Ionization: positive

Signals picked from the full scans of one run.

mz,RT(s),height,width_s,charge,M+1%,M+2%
100.932,1135,1.1e1,7,-,-,-
100.937,1136,1.2e1,7,-,-,-
146.939,1137,2.4e1,19,-,-,-
131.936,1137,5.1e0,6,-,-,-
263.863,1138,1.7e1,3,-,-,-
108.956,1139,4.1e0,2,-,-,-
148.937,1139,2.0e0,5,-,-,-
100.932,1140,1.3e1,10,-,-,-
116.953,1140,6.1e0,4,-,-,-
241.885,1141,1.7e1,6,-,-,-
140.962,1141,8.3e0,5,-,-,-
280.866,1141,3.5e0,5,-,-,-
258.888,1142,2.5e1,13,-,-,-
246.862,1142,1.4e1,5,-,-,-
256.875,1142,5.1e0,4,-,-,-
158.004,1142,4.1e0,5,-,-,-
101.966,1143,6.1e0,4,-,-,-
115.963,1143,5.1e0,4,-,-,-
101.046,1144,2.0e0,6,-,-,-
142.963,1144,2.5e1,11,-,-,-
154.989,1144,5.1e0,2,-,-,-
111.973,1144,4.1e0,3,-,-,-
163.946,1145,1.9e1,3,-,-,-
163.101,1145,6.1e0,2,-,-,-
412.779,1145,3.0e0,6,-,-,-
107.948,1146,1.4e1,3,-,-,-
146.938,1146,2.4e1,6,-,-,-
262.865,1146,1.3e1,5,-,-,-
304.885,1146,7.1e0,3,-,-,-
262.855,1147,1.4e1,5,-,-,-
108.960,1147,5.1e0,3,-,-,-
118.941,1148,3.5e1,4,-,-,-
106.993,1148,6.1e0,4,-,-,-
107.951,1148,2.0e1,8,-,-,-
241.884,1148,1.5e1,5,-,-,-
184.976,1148,8.1e0,4,-,-,-
184.982,1149,1.1e1,8,-,-,-
112.958,1150,7.1e0,5,-,-,-
145.929,1150,3.7e1,5,-,-,-
117.937,1150,3.4e1,42,-,-,-
131.981,1150,3.0e0,6,-,-,-
193.933,1150,3.0e0,7,-,-,-
272.854,1152,2.0e0,4,-,-,-
115.969,1153,4.1e0,4,-,-,-
140.990,1153,8.1e0,5,-,-,-
101.966,1153,8.1e0,2,-,-,-
158.009,1153,6.1e0,6,-,-,-
163.942,1154,2.4e1,5,-,-,-
116.948,1154,8.1e0,3,-,-,-
142.960,1155,2.1e1,5,-,-,-
453.779,1155,9.2e0,7,-,-,-
184.961,1155,8.1e0,4,-,-,-
128.030,1155,3.0e0,4,-,-,-
301.873,1155,2.0e0,4,-,-,-
186.956,1156,3.8e1,13,-,-,-
258.885,1157,2.3e1,5,-,-,-
142.964,1157,2.3e1,4,-,-,-
235.867,1157,6.1e0,4,-,-,-
143.958,1158,2.9e1,4,-,-,-
408.786,1158,1.1e1,5,-,-,-
111.971,1158,6.1e0,6,-,-,-
187.959,1159,4.1e0,3,-,-,-
291.851,1159,3.0e0,5,-,-,-
263.870,1159,1.0e1,6,-,-,-
223.070,1160,4.3e0,7,-,-,-
241.887,1161,1.5e1,5,-,-,-
186.961,1161,3.8e1,5,-,-,-
138.970,1161,5.1e0,4,-,-,-
139.968,1162,2.0e1,8,-,-,-
100.936,1162,8.9e0,14,-,-,-
126.961,1162,4.1e0,4,-,-,-
154.965,1163,7.9e0,9,-,-,-
156.966,1164,1.2e1,2,-,-,-
118.943,1164,3.5e1,5,-,-,-
117.938,1164,3.2e1,6,-,-,-
144.936,1164,5.1e0,4,-,-,-
155.967,1165,3.0e0,5,-,-,-
128.956,1166,3.7e1,3,-,-,-
102.128,1167,5.1e0,3,-,-,-
